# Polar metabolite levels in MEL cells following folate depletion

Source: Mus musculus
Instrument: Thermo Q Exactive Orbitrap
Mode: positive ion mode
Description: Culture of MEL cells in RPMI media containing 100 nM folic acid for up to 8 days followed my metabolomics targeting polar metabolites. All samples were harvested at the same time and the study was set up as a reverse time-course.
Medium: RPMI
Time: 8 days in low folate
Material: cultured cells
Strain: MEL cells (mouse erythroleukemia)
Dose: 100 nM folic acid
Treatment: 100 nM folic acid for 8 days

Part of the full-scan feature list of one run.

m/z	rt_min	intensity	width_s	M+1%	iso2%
74.096	0.07	1.6e7	7	-	-
74.096	0.26	9.7e6	16	-	-
74.096	0.51	6.5e6	10	-	-
74.096	0.66	6.0e6	10	-	-
74.096	0.81	5.0e6	6	-	-
130.159	0.83	3.7e6	49	-	-
74.096	0.88	5.1e6	19	-	-
385.273	1.57	2.5e6	6	26	-
884.542	1.57	2.4e6	7	70	-
887.561	1.57	1.4e6	7	41	-
577.518	1.57	9.7e5	7	38	-
339.289	1.57	9.3e5	6	29	-
912.573	1.57	7.5e5	6	-	-
902.393	1.60	2.5e6	7	52	13
904.589	1.60	2.2e6	7	48	24
902.574	1.60	2.0e6	6	40	-
930.424	1.60	1.9e6	7	69	20
838.558	1.60	1.8e6	7	46	-
810.528	1.60	1.7e6	9	44	-
885.366	1.60	1.6e6	7	49	-
836.543	1.60	1.6e6	7	56	-
627.534	1.60	1.4e6	7	42	23
834.528	1.60	1.3e6	7	49	-
784.512	1.60	1.2e6	10	46	-
625.518	1.60	1.1e6	7	41	-
812.544	1.60	1.0e6	7	47	-
808.510	1.60	8.4e5	9	34	-
84.283	1.60	8.1e5	24	-	-
869.372	1.60	7.4e5	6	-	-
766.536	1.62	1.0e7	13	44	-
764.521	1.62	5.1e6	9	38	-
856.582	1.62	2.6e6	9	53	-
738.506	1.62	2.6e6	11	42	-
87.399	1.62	2.1e6	4	10	-
790.536	1.62	1.8e6	10	51	-
818.603	1.62	1.5e6	10	43	-
858.597	1.62	1.3e6	9	50	-
860.614	1.62	9.7e5	10	48	-
796.582	1.62	9.3e5	13	60	-
78.503	1.62	8.5e5	6	-	-
760.583	1.65	1.2e8	17	49	13
732.553	1.65	7.4e7	14	44	21
758.568	1.65	5.9e7	13	48	-
786.599	1.65	5.9e7	16	48	17
784.583	1.65	2.9e7	13	46	-
808.583	1.65	2.6e7	11	45	-
782.568	1.65	2.1e7	13	55	-
806.568	1.65	1.5e7	10	52	-
832.584	1.65	1.3e7	10	54	-
810.598	1.65	1.2e7	13	45	-
730.537	1.65	1.2e7	13	42	-
746.568	1.65	1.1e7	16	49	13
780.552	1.65	9.6e6	11	49	-
756.552	1.65	9.1e6	11	47	-
834.598	1.65	8.9e6	11	54	-
744.589	1.65	8.8e6	16	47	-
794.603	1.65	8.5e6	11	46	-
768.588	1.65	8.1e6	13	52	-
391.284	1.65	7.6e6	10	29	-
772.583	1.65	7.0e6	14	54	-
770.603	1.65	6.8e6	14	49	-
740.522	1.65	6.3e6	14	39	25
772.619	1.65	6.2e6	23	58	-
84.509	1.65	5.8e6	11	-	-
436.342	1.65	5.4e6	9	28	-
792.588	1.65	4.3e6	11	56	-
796.618	1.65	4.3e6	13	45	21
81.394	1.65	3.5e6	6	-	-
766.572	1.65	3.3e6	11	62	-
744.553	1.65	3.2e6	14	49	-
830.568	1.65	3.1e6	10	58	-
754.536	1.65	3.0e6	14	50	-
84.620	1.65	2.5e6	7	-	-
804.553	1.65	2.5e6	11	46	-
750.539	1.65	2.5e6	13	58	-
778.537	1.65	2.3e6	11	48	-
854.567	1.65	2.2e6	9	52	-
724.526	1.65	2.1e6	20	52	-
820.619	1.65	1.9e6	11	47	-
770.566	1.65	1.8e6	11	44	-
800.614	1.65	1.5e6	14	-	-
742.573	1.65	1.5e6	14	49	-
81.506	1.65	1.5e6	11	-	-
752.556	1.65	1.4e6	27	52	-
722.510	1.65	1.3e6	13	37	-
748.523	1.65	1.3e6	11	68	-
792.551	1.65	1.3e6	16	54	-
798.598	1.65	1.2e6	11	39	-
87.175	1.65	1.2e6	11	-	-
716.557	1.65	1.2e6	14	-	-
87.511	1.65	1.2e6	11	-	-
89.842	1.65	1.1e6	7	-	-
794.566	1.65	1.1e6	11	50	-
149.023	1.65	1.1e6	22	-	-
81.393	1.65	9.1e5	9	-	-
82.955	1.65	8.8e5	6	-	-
822.634	1.65	8.6e5	14	-	-
716.521	1.65	8.6e5	14	-	-
86.951	1.65	8.4e5	11	-	-
690.541	1.65	8.1e5	16	69	-
828.552	1.65	7.6e5	9	69	-
706.537	1.67	2.5e7	14	41	12
746.604	1.67	2.0e7	24	50	13
704.521	1.67	1.2e7	13	43	-
718.573	1.67	1.0e7	17	47	-
678.505	1.67	6.9e6	13	-	-
718.537	1.67	4.6e6	14	41	-
720.588	1.67	3.8e6	30	-	-
720.551	1.67	3.2e6	14	-	-
814.630	1.67	2.4e6	22	56	20
692.521	1.67	1.8e6	14	44	-
693.561	1.67	1.7e6	20	26	-
776.580	1.67	1.3e6	11	48	-
728.521	1.67	1.2e6	10	56	-
752.520	1.67	1.2e6	11	43	-
726.540	1.67	9.0e5	17	-	-
702.505	1.67	7.6e5	11	67	-
399.250	1.70	6.8e6	10	26	2
444.308	1.72	2.8e6	9	20	5
81.394	1.72	2.8e6	6	-	-
703.573	1.72	2.6e6	27	29	-
679.509	1.72	2.6e6	13	-	-
721.556	1.72	1.4e6	14	-	-
736.575	1.72	1.3e6	22	-	-
701.557	1.72	9.2e5	13	-	-
801.618	1.72	8.3e5	16	-	-
650.438	1.72	7.5e5	14	53	-
692.557	1.74	3.5e6	22	-	-
774.633	1.74	1.8e6	33	45	13
721.592	1.74	1.6e6	27	-	-
811.666	1.74	1.2e6	35	54	-
393.285	1.77	4.3e7	11	22	3
421.317	1.77	2.4e7	11	23	4
376.259	1.77	8.0e6	11	24	3
449.348	1.77	5.1e6	12	25	5
436.399	1.77	1.8e6	14	26	10
408.368	1.77	1.3e6	14	27	2
84.507	1.79	2.1e6	19	-	-
304.175	1.79	1.1e6	9	14	-
84.619	1.79	9.3e5	19	-	-
87.398	1.79	8.2e5	29	-	-
530.288	1.81	7.8e5	12	29	-
299.161	1.84	9.1e5	8	-	-
228.149	1.86	8.0e5	10	-	-
524.371	1.89	5.8e6	19	35	-
522.355	1.89	6.9e6	16	31	-
84.509	1.91	2.1e6	13	-	-
814.686	1.91	7.5e5	65	33	-
496.339	1.91	1.4e7	16	28	5
508.376	1.91	1.3e6	16	37	-
288.289	1.93	9.6e5	17	19	-
219.122	1.93	8.4e5	7	-	-
264.180	1.93	7.6e5	7	-	-
482.360	1.96	2.2e6	17	32	-
217.107	1.96	1.8e6	9	-	-
813.683	1.96	1.6e6	65	-	-
494.324	1.96	1.5e6	14	32	-
113.060	1.96	9.4e5	7	-	-
236.149	1.96	8.7e5	9	-	-
272.131	1.96	1.6e6	7	15	-
468.308	1.96	1.3e6	16	-	-
230.211	1.98	1.4e7	10	13	-
251.185	1.99	9.8e5	8	13	-
275.269	2.01	5.7e6	10	14	1
74.096	2.03	3.1e6	214	6	-
216.196	2.03	2.5e6	9	11	-
261.253	2.03	1.1e6	8	16	-
432.280	2.05	9.4e5	7	17	-
244.190	2.08	1.2e7	9	14	-
289.248	2.08	1.1e7	6	15	1
226.180	2.08	7.1e6	9	11	-
181.170	2.08	7.6e5	12	-	-
388.254	2.08	1.0e6	7	18	-
193.143	2.10	7.4e5	7	-	-
344.227	2.13	1.7e6	6	14	-
286.164	2.13	9.5e5	8	11	-
135.102	2.15	1.1e6	7	-	-
300.201	2.17	2.1e6	6	18	21
278.196	2.17	1.4e6	4	12	-
174.149	2.17	1.3e6	7	-	-
239.149	2.20	4.7e6	6	10	2
256.175	2.20	2.5e6	4	11	5
284.206	2.20	1.4e6	3	-	-
275.142	2.20	1.2e6	4	13	-
192.159	2.20	1.1e6	10	-	-
287.232	2.20	1.7e6	4	17	-
284.197	2.22	1.8e6	8	15	-
239.139	2.22	1.0e6	10	12	-
240.180	2.30	2.0e6	16	12	-
195.123	2.32	1.2e7	16	9	1
212.149	2.32	1.1e6	16	8	-
114.091	2.42	2.0e6	12	8	-
332.331	2.47	3.8e6	45	27	-
226.084	2.54	1.0e6	12	-	-
181.026	2.54	9.4e5	12	-	-
151.096	2.66	7.0e6	15	6	-
168.123	2.66	2.7e6	13	8	-
196.154	2.69	1.3e6	15	9	-
251.123	2.71	2.7e6	19	-	-
170.045	2.71	1.2e6	19	9	-
298.096	2.81	2.7e6	16	-	-
130.086	2.81	2.3e6	21	6	-
296.099	2.81	1.2e6	16	15	-
188.055	2.81	1.1e6	23	9	-
123.055	2.91	5.5e6	6	-	-
202.180	2.93	2.2e6	22	12	-
187.054	3.03	1.1e6	21	-	-
123.055	3.05	3.2e7	12	7	-
170.092	3.18	1.9e6	13	8	-
355.063	3.18	3.2e6	15	22	5
185.092	3.49	7.6e5	19	9	-
100.039	3.59	1.3e6	15	5	-
139.050	3.64	1.5e6	22	-	-
152.071	3.64	1.3e6	9	9	-
121.040	3.64	1.1e6	20	6	-
113.071	3.64	9.9e5	15	-	-
232.154	3.64	8.1e5	23	-	-
170.081	3.69	2.9e7	10	9	1
118.123	3.71	1.6e6	19	8	-
271.074	3.71	1.4e6	25	13	-
168.066	3.81	2.0e6	16	10	-
150.112	3.86	1.5e6	22	-	-
136.062	4.45	2.2e6	29	7	-
220.118	4.47	2.2e7	43	10	-
338.341	4.47	1.6e6	214	-	-
134.027	4.47	8.5e5	29	-	-
115.123	4.49	1.3e6	97	-	-
196.083	4.61	1.1e6	26	9	-
281.099	4.64	2.6e6	21	12	1
245.095	4.64	1.9e6	38	-	-
117.085	4.66	2.5e7	16	4	-
233.163	4.66	1.7e6	13	7	-
115.123	4.66	1.3e6	4	-	-
334.113	4.69	8.8e5	21	16	-
241.154	4.71	4.8e6	25	14	-
289.055	4.71	8.2e5	22	-	-
215.139	4.74	1.9e6	25	13	-
176.113	4.81	3.5e7	7	-	-
172.106	4.81	3.0e6	9	-	-
229.154	4.81	1.2e6	26	12	-
143.081	4.83	1.1e6	7	-	-
120.081	4.86	1.4e7	10	9	-
166.086	4.88	4.7e7	19	10	-
126.101	4.88	7.6e5	20	-	-
176.113	4.90	4.2e7	13	-	-
129.105	4.90	8.9e6	17	-	-
175.110	4.90	3.3e6	19	-	-
143.082	4.90	1.3e6	10	7	-
139.098	5.17	1.4e6	22	7	-
383.399	5.22	8.7e5	31	29	-
132.102	5.29	4.9e6	6	-	-
112.051	5.34	1.6e6	22	-	-
142.063	5.34	1.5e6	19	-	-
137.046	5.34	1.2e6	19	6	-
133.105	5.34	7.7e5	6	-	-
228.098	5.34	7.5e5	19	10	-
115.123	5.36	1.4e6	38	-	-
182.165	5.36	9.5e5	283	-	-
139.119	5.44	1.5e7	9	-	-
88.076	5.51	9.6e5	92	-	-
132.102	5.53	4.2e7	10	6	-
86.096	5.53	8.0e6	19	5	-
139.119	5.56	2.1e7	14	-	-
92.110	5.56	1.3e6	20	-	-
138.116	5.58	8.4e5	19	-	-
259.103	5.61	1.4e6	16	10	-
74.096	5.65	2.2e6	17	-	-
112.050	5.75	2.9e6	6	-	-
204.123	5.75	2.0e6	20	11	-
162.076	5.77	1.5e7	10	-	-
127.061	5.80	1.2e7	7	-	-
234.097	5.82	7.4e5	22	-	-
223.094	5.92	2.3e6	13	9	-
112.051	5.94	8.6e6	16	-	-
130.050	5.94	1.4e6	17	-	-
127.061	5.96	2.0e7	16	4	-
115.123	5.96	1.6e6	20	-	-
162.076	5.99	2.7e7	16	7	1
92.110	6.04	1.3e6	19	-	-
156.072	6.11	2.2e6	7	-	-
74.096	6.16	2.1e6	30	-	-
115.123	6.16	1.6e6	9	-	-
192.050	6.28	2.0e6	35	-	-
216.134	6.35	1.4e6	20	-	-
383.399	6.35	8.4e5	49	-	-
205.097	6.37	6.2e6	20	13	-
188.071	6.37	3.0e6	22	12	-
210.061	6.37	8.9e5	32	-	-
150.058	6.40	1.9e7	22	5	5
133.032	6.40	1.4e6	14	4	5
156.072	6.44	1.4e7	19	-	-
138.049	6.44	2.6e6	17	-	-
115.123	6.44	1.6e6	13	-	-
267.155	6.61	5.2e6	20	10	1
204.087	6.61	5.2e6	20	8	-
222.097	6.61	4.0e6	20	8	2
244.079	6.61	1.6e6	20	10	-
186.076	6.61	1.5e6	20	10	-
115.123	6.64	1.5e6	13	-	-
224.113	6.71	5.1e6	17	9	2
246.094	6.71	1.0e6	17	-	-
152.057	6.85	4.6e6	17	-	-
158.165	6.93	8.5e5	385	-	-
237.108	6.93	7.6e5	57	-	-
184.181	7.00	1.8e6	179	-	-
158.154	7.02	7.6e5	26	9	-
188.176	7.14	2.4e6	214	-	-
165.051	7.14	2.0e6	34	5	14
124.024	7.14	8.6e5	33	6	-
139.050	7.22	7.4e6	9	6	-
189.087	7.22	4.4e6	9	7	-
205.118	7.22	2.6e6	11	7	-
130.050	7.22	2.1e6	9	-	-
72.081	7.22	1.7e6	11	6	-
261.144	7.22	8.0e5	8	10	-
352.124	7.24	3.4e6	7	14	3
187.108	7.25	2.7e6	9	10	-
165.066	7.25	2.7e6	9	-	-
190.107	7.25	1.4e6	11	9	-
282.083	7.27	7.6e5	8	10	-
118.086	7.29	2.1e7	11	5	-
124.100	7.29	1.0e7	11	-	-
244.094	7.29	2.9e6	11	8	-
74.096	7.29	2.9e6	48	-	-
115.123	7.29	2.0e6	65	-	-
166.072	7.29	1.8e6	18	7	-
77.091	7.29	1.4e6	11	-	-
144.982	7.29	8.2e5	137	-	-
122.084	7.33	4.4e7	9	-	-
175.071	7.33	1.5e6	11	-	-
111.092	7.33	1.3e6	191	11	-
240.109	7.33	1.3e6	18	-	-
210.196	7.33	9.8e5	48	13	-
152.047	7.37	1.2e6	219	-	-
88.076	7.37	9.1e5	87	-	-
158.045	7.37	7.7e5	11	-	-
70.065	7.41	1.0e7	11	5	-
116.066	7.41	2.8e6	14	-	-
117.068	7.41	2.0e6	18	-	-
116.065	7.41	1.1e6	16	-	-
241.117	7.41	9.5e5	18	-	-
116.063	7.41	8.7e5	11	-	-
242.125	7.41	7.5e5	16	-	-
116.071	7.45	5.5e8	18	0	-
122.084	7.45	5.6e7	9	-	-
117.074	7.45	3.5e7	18	3	-
241.154	7.45	5.5e6	21	16	-
231.134	7.45	2.1e6	14	10	-
121.081	7.45	1.9e6	18	-	-
75.076	7.45	1.2e6	18	-	-
337.160	7.45	1.1e6	23	16	-
786.163	7.45	7.5e5	18	41	-
116.075	7.48	3.7e6	14	14	24
116.076	7.48	1.3e6	9	-	-
116.067	7.52	2.0e6	7	-	-
136.076	7.60	1.9e6	7	13	-
182.081	7.67	3.2e7	16	10	-
192.108	7.67	1.7e7	16	-	-
165.055	7.67	4.8e6	14	8	-
122.081	7.67	2.7e6	14	6	-
229.154	7.67	2.1e6	18	12	-
174.085	7.67	2.1e6	16	-	-
145.100	7.67	1.5e6	16	-	-
191.105	7.67	1.2e6	16	-	-
188.101	7.67	1.2e6	14	-	-
123.044	7.67	1.1e6	14	7	-
206.102	7.71	3.1e6	16	9	-
146.081	7.75	1.9e6	11	-	-
267.155	7.75	7.7e5	32	-	-
162.112	7.90	1.2e7	14	7	-
810.133	7.94	1.4e6	18	24	9
264.108	8.06	4.1e6	13	10	2
252.108	8.10	1.0e6	13	9	-
170.129	8.14	7.6e5	32	11	-
173.092	8.17	4.1e6	16	8	-
244.129	8.21	8.5e5	16	13	-
166.053	8.25	2.0e6	14	7	4
172.067	8.25	7.6e5	14	-	-
279.118	8.35	7.9e6	14	11	2
247.057	8.41	5.8e6	12	7	2
344.091	8.41	1.4e6	10	14	4
213.016	8.41	9.9e5	14	6	-
254.069	8.52	6.8e6	17	8	4
383.399	8.58	1.1e6	14	28	-
212.095	8.60	1.9e7	23	8	5
237.108	8.60	8.7e6	14	8	1
255.118	8.60	3.7e6	9	9	2
238.092	8.60	3.3e6	16	8	-
253.103	8.60	2.1e6	8	9	-
232.042	8.60	1.6e6	21	-	-
265.103	8.64	1.3e6	11	9	-
174.040	8.71	1.5e7	16	7	-
210.061	8.71	1.2e7	16	6	-
192.050	8.71	1.1e7	16	7	1
209.077	8.71	2.3e6	18	-	-
146.045	8.71	2.0e6	14	-	-
225.071	8.71	1.8e6	18	7	-
208.045	8.71	1.4e6	16	-	-
179.040	8.71	1.1e6	16	-	-
148.060	8.71	1.0e6	16	-	-
